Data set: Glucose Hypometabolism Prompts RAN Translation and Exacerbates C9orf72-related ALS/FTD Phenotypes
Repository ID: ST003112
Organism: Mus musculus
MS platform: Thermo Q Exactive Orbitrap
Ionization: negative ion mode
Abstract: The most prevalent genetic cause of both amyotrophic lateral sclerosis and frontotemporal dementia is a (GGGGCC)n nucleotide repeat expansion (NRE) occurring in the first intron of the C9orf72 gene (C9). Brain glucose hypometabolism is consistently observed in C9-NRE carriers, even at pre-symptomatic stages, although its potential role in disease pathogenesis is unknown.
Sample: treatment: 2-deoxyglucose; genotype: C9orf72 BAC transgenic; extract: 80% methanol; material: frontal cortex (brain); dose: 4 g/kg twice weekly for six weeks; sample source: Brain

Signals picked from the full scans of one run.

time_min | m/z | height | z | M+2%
8.32 | 383.136 | 4.5e4 | - | -
8.32 | 181.009 | 3.3e4 | - | -
8.32 | 167.046 | 3.1e4 | - | -
8.32 | 153.026 | 2.8e4 | - | -
8.32 | 156.963 | 2.8e4 | - | -
8.32 | 87.045 | 2.6e4 | - | -
8.32 | 192.958 | 2.2e4 | - | -
8.34 | 308.081 | 2.4e5 | 1 | -
8.34 | 686.141 | 1.4e5 | 1 | -
8.34 | 108.020 | 1.0e5 | - | -
8.34 | 203.023 | 7.3e4 | - | -
8.34 | 155.035 | 4.1e4 | - | -
8.34 | 155.071 | 4.0e4 | - | -
8.34 | 92.032 | 3.1e4 | - | -
8.34 | 199.170 | 2.7e4 | - | -
8.34 | 213.026 | 2.4e4 | - | -
8.36 | 147.066 | 7.7e4 | - | -
8.36 | 151.034 | 7.2e4 | - | -
8.36 | 315.032 | 5.1e4 | - | -
8.36 | 199.097 | 2.3e4 | - | -
8.38 | 304.035 | 3.0e5 | 1 | -
8.38 | 325.042 | 2.6e5 | 1 | -
8.38 | 162.019 | 1.1e5 | - | -
8.38 | 322.114 | 8.9e4 | - | -
8.38 | 220.995 | 4.5e4 | - | -
8.38 | 406.159 | 3.5e4 | - | -
8.38 | 150.018 | 3.3e4 | - | -
8.38 | 255.012 | 2.7e4 | - | -
8.40 | 156.912 | 8.8e4 | - | -
8.40 | 344.029 | 5.9e4 | - | -
8.40 | 357.089 | 5.5e4 | - | -
8.40 | 292.041 | 4.4e4 | - | -
8.40 | 304.055 | 4.1e4 | - | -
8.40 | 271.068 | 4.0e4 | - | -
8.40 | 309.015 | 3.5e4 | - | -
8.40 | 141.011 | 3.3e4 | - | -
8.40 | 368.027 | 3.2e4 | - | -
8.40 | 242.966 | 2.6e4 | - | -
8.42 | 176.056 | 5.9e4 | - | -
8.42 | 123.009 | 5.9e4 | - | -
8.42 | 391.019 | 4.9e4 | - | -
8.42 | 89.004 | 4.2e4 | - | -
8.42 | 286.024 | 4.1e4 | - | -
8.42 | 345.141 | 3.7e4 | - | -
8.42 | 311.062 | 3.6e4 | - | -
8.42 | 116.928 | 2.4e4 | - | -
8.44 | 89.002 | 3.3e5 | - | -
8.44 | 319.078 | 2.2e5 | 1 | -
8.44 | 129.032 | 7.5e4 | - | -
8.44 | 279.059 | 7.0e4 | - | -
8.44 | 152.035 | 4.3e4 | - | -
8.44 | 257.078 | 4.3e4 | - | -
8.44 | 376.091 | 4.2e4 | - | -
8.44 | 224.023 | 3.3e4 | - | -
8.44 | 119.025 | 2.9e4 | - | -
8.44 | 158.126 | 2.7e4 | - | -
8.44 | 88.012 | 2.7e4 | - | -
8.44 | 258.921 | 2.5e4 | - | -
8.44 | 119.000 | 2.5e4 | - | -
8.44 | 281.065 | 2.1e4 | - | -
8.46 | 210.038 | 2.0e5 | - | -
8.46 | 122.025 | 1.8e5 | - | -
8.46 | 128.040 | 1.3e5 | - | -
8.46 | 128.031 | 1.0e5 | - | -
8.46 | 321.051 | 1.0e5 | - | -
8.46 | 89.140 | 6.0e4 | - | -
8.46 | 149.944 | 3.4e4 | - | -
8.46 | 163.003 | 3.2e4 | - | -
8.46 | 139.999 | 3.2e4 | - | -
8.46 | 387.088 | 2.3e4 | - | -
8.46 | 157.012 | 2.3e4 | - | -
8.48 | 189.004 | 1.1e5 | - | -
8.48 | 128.074 | 6.7e4 | - | -
8.48 | 89.034 | 4.6e4 | - | -
8.48 | 128.043 | 4.1e4 | - | -
8.48 | 194.906 | 2.8e4 | - | -
8.48 | 187.109 | 2.7e4 | - | -
8.48 | 291.027 | 2.1e4 | - | -
8.50 | 407.175 | 1.8e5 | 1 | -
8.50 | 375.115 | 1.1e5 | - | -
8.50 | 379.978 | 3.7e4 | - | -
8.50 | 132.868 | 3.4e4 | - | -
8.50 | 169.050 | 2.2e4 | - | -
8.52 | 235.953 | 2.8e5 | - | -
8.52 | 347.036 | 1.7e5 | - | -
8.52 | 307.043 | 1.6e5 | 1 | -
8.52 | 313.931 | 6.3e4 | - | -
8.52 | 305.085 | 6.0e4 | - | -
8.52 | 347.154 | 3.8e4 | - | -
8.52 | 250.129 | 3.4e4 | - | -
8.52 | 227.201 | 2.5e4 | - | -
8.52 | 354.129 | 2.4e4 | - | -
8.52 | 256.236 | 2.3e4 | - | -
8.52 | 134.865 | 2.2e4 | - | -
8.54 | 256.059 | 7.6e4 | - | -
8.54 | 156.013 | 7.4e4 | - | -
8.54 | 115.076 | 6.0e4 | - | -
8.54 | 379.099 | 4.7e4 | - | -
8.54 | 218.139 | 3.6e4 | - | -
8.54 | 213.013 | 3.5e4 | - | -
8.54 | 131.010 | 3.4e4 | - | -
8.54 | 271.105 | 3.1e4 | - | -
8.54 | 236.953 | 2.8e4 | - | -
8.54 | 237.950 | 2.2e4 | - | -
8.56 | 253.031 | 2.6e5 | - | -
8.56 | 302.122 | 7.5e4 | - | -
8.56 | 455.157 | 7.2e4 | - | -
8.56 | 196.074 | 3.7e4 | - | -
8.56 | 109.029 | 2.7e4 | - | -
8.56 | 258.056 | 2.1e4 | - | -
8.58 | 183.027 | 3.1e4 | - | -
8.58 | 118.014 | 2.1e4 | - | -
8.60 | 349.125 | 2.0e5 | 1 | -
8.60 | 127.040 | 1.3e5 | - | -
8.60 | 313.114 | 8.1e4 | - | -
8.60 | 303.054 | 6.7e4 | - | -
8.60 | 326.059 | 4.7e4 | - | -
8.60 | 139.040 | 3.9e4 | - | -
8.60 | 253.093 | 3.7e4 | - | -
8.60 | 397.098 | 3.3e4 | - | -
8.60 | 250.057 | 2.9e4 | - | -
8.60 | 411.161 | 2.5e4 | - | -
8.60 | 163.061 | 2.3e4 | - | -
8.60 | 163.015 | 2.1e4 | - | -
8.60 | 411.131 | 2.1e4 | - | -
8.62 | 115.040 | 3.3e5 | - | -
8.62 | 206.103 | 3.1e5 | 1 | -
8.62 | 263.097 | 2.5e5 | - | -
8.62 | 145.050 | 2.4e5 | 1 | -
8.62 | 175.024 | 1.7e5 | - | -
8.62 | 347.025 | 1.7e5 | 1 | -
8.62 | 220.082 | 1.6e5 | - | -
8.62 | 327.056 | 1.4e5 | - | -
8.62 | 174.012 | 1.2e5 | - | -
8.62 | 280.103 | 1.2e5 | - | -
8.62 | 308.098 | 1.1e5 | - | -
8.62 | 169.098 | 1.1e5 | - | -
8.62 | 263.041 | 7.8e4 | - | -
8.62 | 125.900 | 7.2e4 | - | -
8.62 | 198.090 | 7.1e4 | - | -
8.62 | 225.109 | 6.1e4 | - | -
8.62 | 252.145 | 6.0e4 | - | -
8.62 | 228.083 | 5.3e4 | - | -
8.62 | 364.052 | 5.0e4 | - | -
8.62 | 294.131 | 3.9e4 | - | -
8.62 | 100.040 | 3.7e4 | - | -
8.62 | 189.088 | 3.7e4 | - | -
8.62 | 175.061 | 3.4e4 | - | -
8.62 | 193.072 | 3.2e4 | - | -
8.62 | 97.029 | 3.0e4 | - | -
8.62 | 169.062 | 2.9e4 | - | -
8.62 | 219.098 | 2.6e4 | - | -
8.62 | 266.088 | 2.3e4 | - | -
8.62 | 204.124 | 2.3e4 | - | -
8.64 | 209.066 | 5.9e4 | - | -
8.64 | 143.991 | 5.8e4 | - | -
8.64 | 269.087 | 3.7e4 | - | -
8.64 | 160.061 | 3.1e4 | - | -
8.64 | 192.066 | 2.2e4 | - | -
8.66 | 283.029 | 5.3e4 | - | -
8.66 | 361.088 | 3.5e4 | - | -
8.68 | 179.056 | 2.7e5 | - | -
8.68 | 343.187 | 7.1e4 | - | -
8.68 | 253.050 | 3.7e4 | - | -
8.68 | 272.062 | 3.5e4 | - | -
8.68 | 404.156 | 2.3e4 | - | -
8.68 | 123.989 | 2.2e4 | - | -
8.70 | 163.025 | 2.8e5 | 1 | -
8.70 | 242.052 | 2.2e5 | - | -
8.70 | 256.086 | 7.5e4 | - | -
8.70 | 272.026 | 2.0e4 | - | -
8.70 | 89.036 | 2.0e4 | - | -
8.72 | 146.966 | 1.1e5 | - | -
8.72 | 354.083 | 8.9e4 | - | -
8.72 | 142.975 | 7.5e4 | - | -
8.72 | 372.093 | 5.4e4 | - | -
8.72 | 193.035 | 4.8e4 | - | -
8.72 | 172.994 | 2.6e4 | - | -
8.72 | 141.985 | 2.5e4 | - | -
8.72 | 175.013 | 2.1e4 | - | -
8.74 | 89.003 | 1.2e5 | - | -
8.74 | 80.975 | 8.1e4 | - | -
8.74 | 125.900 | 6.6e4 | - | -
8.74 | 225.061 | 5.5e4 | - | -
8.74 | 160.977 | 5.2e4 | - | -
8.74 | 284.990 | 4.1e4 | - | -
8.74 | 163.040 | 4.1e4 | - | -
8.74 | 236.953 | 3.8e4 | - | -
8.74 | 82.972 | 3.7e4 | - | -
8.74 | 209.004 | 3.3e4 | - | -
8.74 | 237.950 | 3.1e4 | - | -
8.74 | 196.011 | 2.9e4 | - | -
8.74 | 329.171 | 2.7e4 | - | -
8.74 | 138.987 | 2.6e4 | - | -
8.76 | 219.014 | 2.9e5 | 1 | -
8.76 | 187.010 | 1.6e5 | 1 | -
8.76 | 188.972 | 9.0e4 | - | -
8.76 | 248.054 | 5.7e4 | - | -
8.76 | 89.140 | 3.2e4 | - | -
8.76 | 211.097 | 2.0e4 | - | -
8.78 | 215.033 | 1.4e5 | - | -
8.78 | 668.342 | 6.3e4 | 1 | -
8.78 | 383.122 | 4.2e4 | - | -
8.78 | 199.072 | 3.8e4 | - | -
8.78 | 344.072 | 3.7e4 | - | -
8.78 | 360.130 | 3.2e4 | - | -
8.78 | 326.110 | 2.7e4 | - | -
8.78 | 366.993 | 2.2e4 | - | -
8.78 | 330.057 | 2.2e4 | - | -
8.78 | 135.020 | 2.1e4 | - | -
8.80 | 262.069 | 1.4e5 | 1 | -
8.80 | 354.031 | 6.8e4 | - | -
8.80 | 217.029 | 5.1e4 | - | -
8.80 | 195.044 | 4.9e4 | - | -
8.80 | 225.055 | 2.7e4 | - | -
8.80 | 420.059 | 2.3e4 | - | -
8.80 | 276.054 | 2.3e4 | - | -
8.82 | 118.918 | 1.0e5 | - | -
8.82 | 218.963 | 9.4e4 | - | -
8.82 | 320.011 | 8.4e4 | - | -
8.82 | 201.113 | 6.9e4 | - | -
8.82 | 237.025 | 4.0e4 | - | -
8.82 | 268.049 | 2.1e4 | - | -
8.82 | 107.016 | 2.0e4 | - | -
8.85 | 338.073 | 3.1e5 | 1 | -
8.85 | 159.077 | 2.8e5 | 1 | -
8.85 | 126.019 | 2.1e5 | - | -
8.85 | 192.033 | 1.2e5 | - | -
8.85 | 313.931 | 9.2e4 | - | -
8.85 | 203.067 | 5.1e4 | - | -
8.85 | 242.080 | 3.0e4 | - | -
8.87 | 336.057 | 9.8e4 | - | -
8.87 | 317.995 | 4.8e4 | - | -
8.87 | 668.843 | 3.9e4 | - | -
8.87 | 318.046 | 3.0e4 | - | -
8.89 | 365.036 | 7.7e4 | - | -
8.89 | 241.080 | 3.1e4 | - | -
8.89 | 201.004 | 2.3e4 | - | -
8.89 | 384.060 | 2.1e4 | - | -
8.91 | 202.012 | 1.7e5 | - | -
8.91 | 311.062 | 5.9e4 | - | -
8.91 | 171.077 | 4.1e4 | - | -
8.91 | 138.023 | 2.2e4 | - | -
8.91 | 293.051 | 2.2e4 | - | -
8.91 | 242.043 | 2.2e4 | - | -
8.93 | 157.014 | 3.4e4 | - | -
8.93 | 365.085 | 2.7e4 | - | -
8.93 | 251.041 | 2.4e4 | - | -
8.95 | 359.038 | 1.9e5 | - | -
8.95 | 436.964 | 1.4e5 | - | -
8.95 | 267.025 | 1.3e5 | - | -
8.95 | 350.109 | 1.0e5 | - | -
8.95 | 389.049 | 7.5e4 | - | -
8.95 | 376.064 | 6.0e4 | - | -
8.95 | 110.985 | 2.9e4 | - | -
8.95 | 141.022 | 2.4e4 | - | -
8.95 | 139.007 | 2.3e4 | - | -
8.95 | 293.000 | 2.2e4 | - | -
8.95 | 395.046 | 2.2e4 | - | -
8.95 | 343.011 | 2.0e4 | - | -
8.97 | 137.035 | 2.3e5 | 1 | -
8.97 | 125.900 | 7.2e4 | - | -
8.97 | 349.028 | 5.0e4 | - | -
8.97 | 375.033 | 4.1e4 | - | -
8.97 | 393.032 | 3.2e4 | - | -
8.97 | 141.011 | 2.6e4 | - | -
8.97 | 189.031 | 2.0e4 | - | -
8.99 | 168.078 | 5.3e4 | - | -
8.99 | 367.100 | 3.8e4 | - | -
8.99 | 119.039 | 3.5e4 | - | -
8.99 | 119.069 | 2.0e4 | - | -
9.01 | 173.093 | 2.8e5 | 1 | -
9.01 | 329.018 | 7.6e4 | - | -
9.01 | 132.868 | 5.2e4 | - | -
9.01 | 381.067 | 3.0e4 | - | -
9.04 | 124.985 | 9.8e4 | - | -
9.04 | 124.984 | 4.9e4 | - | -
9.04 | 173.082 | 4.8e4 | - | -
9.04 | 134.865 | 2.6e4 | - | -
9.04 | 96.987 | 2.4e4 | - | -
9.04 | 112.922 | 2.3e4 | - | -
9.04 | 97.029 | 2.1e4 | - | -
9.06 | 155.046 | 2.4e5 | - | -
9.06 | 124.986 | 1.6e5 | - | -
9.06 | 277.025 | 3.4e4 | - | -
9.06 | 255.096 | 2.9e4 | - | -
9.06 | 141.022 | 2.9e4 | - | -
9.06 | 253.093 | 2.7e4 | - | -
9.06 | 172.098 | 2.6e4 | - | -
9.06 | 176.035 | 2.0e4 | - | -
9.08 | 125.027 | 1.1e5 | - | -
9.08 | 315.039 | 8.8e4 | - | -
9.08 | 125.900 | 6.9e4 | - | -
9.08 | 125.000 | 4.7e4 | - | -
9.08 | 363.022 | 2.7e4 | - | -
9.08 | 209.969 | 2.0e4 | - | -
9.10 | 217.048 | 1.3e5 | - | -
9.10 | 454.911 | 9.1e4 | - | -
9.10 | 106.981 | 7.2e4 | - | -
9.10 | 202.969 | 6.4e4 | - | -
9.10 | 219.045 | 4.4e4 | - | -
9.10 | 239.039 | 4.4e4 | - | -
9.10 | 358.923 | 3.4e4 | - | -
9.10 | 168.836 | 2.0e4 | - | -
9.12 | 307.070 | 3.2e5 | - | -
9.12 | 125.991 | 2.3e5 | - | -
9.12 | 300.953 | 2.0e5 | - | -
9.12 | 299.955 | 1.9e5 | 1 | 10
9.12 | 315.003 | 1.3e5 | - | -
9.12 | 206.994 | 1.2e5 | - | -
9.12 | 272.972 | 1.1e5 | - | -
9.12 | 316.034 | 8.4e4 | 1 | -
9.12 | 79.957 | 7.8e4 | - | -
9.14 | 89.003 | 8.9e4 | - | -
9.14 | 335.065 | 6.6e4 | - | -
9.14 | 283.035 | 5.5e4 | - | -
9.14 | 132.982 | 4.9e4 | - | -
9.14 | 288.997 | 3.5e4 | - | -
9.14 | 285.045 | 3.5e4 | - | -
9.14 | 214.833 | 2.5e4 | - | -
9.14 | 115.051 | 2.1e4 | - | -
9.16 | 135.971 | 2.3e5 | - | -
9.16 | 122.033 | 4.3e4 | - | -
9.16 | 224.803 | 3.9e4 | - | -
9.16 | 89.031 | 3.6e4 | - | -
9.16 | 114.031 | 2.8e4 | - | -
9.16 | 215.023 | 2.5e4 | - | -
9.18 | 124.995 | 1.8e5 | - | -
9.18 | 124.955 | 1.0e5 | - | -
9.18 | 125.028 | 9.0e4 | - | -
9.18 | 244.067 | 3.0e4 | - | -
9.18 | 185.118 | 2.6e4 | - | -
9.18 | 157.062 | 2.3e4 | - | -
9.18 | 121.004 | 2.2e4 | - | -
9.18 | 181.062 | 2.1e4 | - | -
9.21 | 383.114 | 3.1e5 | 1 | -
9.21 | 365.075 | 1.6e5 | - | -
9.21 | 246.981 | 3.5e4 | - | -
9.21 | 465.117 | 3.0e4 | - | -
9.21 | 141.011 | 2.9e4 | - | -
9.21 | 108.996 | 2.9e4 | - | -
9.21 | 201.088 | 2.6e4 | - | -
9.21 | 463.012 | 2.5e4 | - | -
9.21 | 227.201 | 2.1e4 | - | -
9.21 | 165.055 | 2.0e4 | - | -
9.23 | 223.020 | 1.2e5 | - | -
9.23 | 145.062 | 1.0e5 | - | -
9.23 | 167.035 | 4.0e4 | - | -
9.23 | 148.040 | 2.1e4 | - | -
9.25 | 387.026 | 2.3e4 | - | -
9.25 | 317.947 | 2.1e4 | - | -
9.27 | 173.056 | 2.6e5 | 1 | -
9.27 | 254.961 | 3.2e4 | - | -
9.27 | 340.924 | 3.1e4 | - | -
9.27 | 352.104 | 3.1e4 | - | -
9.27 | 141.023 | 2.9e4 | - | -
9.27 | 262.768 | 2.8e4 | - | -
9.29 | 215.837 | 1.6e5 | - | -
9.29 | 300.921 | 1.4e5 | - | -
9.29 | 300.870 | 1.3e5 | - | -
9.29 | 217.836 | 7.4e4 | - | -
9.29 | 316.739 | 6.3e4 | - | -
9.29 | 381.009 | 4.7e4 | - | -
9.29 | 203.023 | 4.0e4 | - | -
9.29 | 260.772 | 3.2e4 | - | -
9.29 | 276.931 | 3.1e4 | - | -
9.29 | 263.012 | 2.9e4 | - | -
9.29 | 245.043 | 2.9e4 | - | -
9.29 | 310.096 | 2.3e4 | - | -
9.29 | 204.970 | 2.2e4 | - | -
9.31 | 188.905 | 8.2e4 | - | -
9.31 | 267.072 | 5.3e4 | - | -
9.31 | 305.023 | 4.9e4 | - | -
9.31 | 378.847 | 4.6e4 | - | -
9.31 | 250.986 | 2.4e4 | - | -
9.31 | 290.088 | 2.4e4 | - | -
9.31 | 141.056 | 2.2e4 | - | -
9.31 | 234.921 | 2.2e4 | - | -
9.33 | 232.924 | 2.6e5 | - | -
9.33 | 122.025 | 1.8e5 | 1 | -
9.33 | 286.912 | 1.3e5 | - | -
9.33 | 230.103 | 1.0e5 | - | -
9.33 | 89.046 | 7.7e4 | - | -
9.33 | 310.902 | 7.1e4 | - | -
9.33 | 147.946 | 6.9e4 | - | -
9.33 | 288.909 | 6.8e4 | - | -
9.33 | 205.083 | 6.6e4 | - | -
9.33 | 116.972 | 4.9e4 | - | -
9.33 | 328.964 | 4.8e4 | - | -
9.33 | 209.934 | 4.4e4 | - | -
9.33 | 292.891 | 3.3e4 | - | -
9.33 | 181.009 | 3.3e4 | - | -
9.33 | 170.833 | 3.3e4 | - | -
9.33 | 258.921 | 3.2e4 | - | -
9.33 | 226.801 | 2.9e4 | - | -
9.33 | 141.012 | 2.2e4 | - | -
9.33 | 384.050 | 2.2e4 | - | -
9.33 | 284.974 | 2.0e4 | - | -
9.36 | 210.931 | 1.6e5 | - | -
9.36 | 336.898 | 5.1e4 | - | -
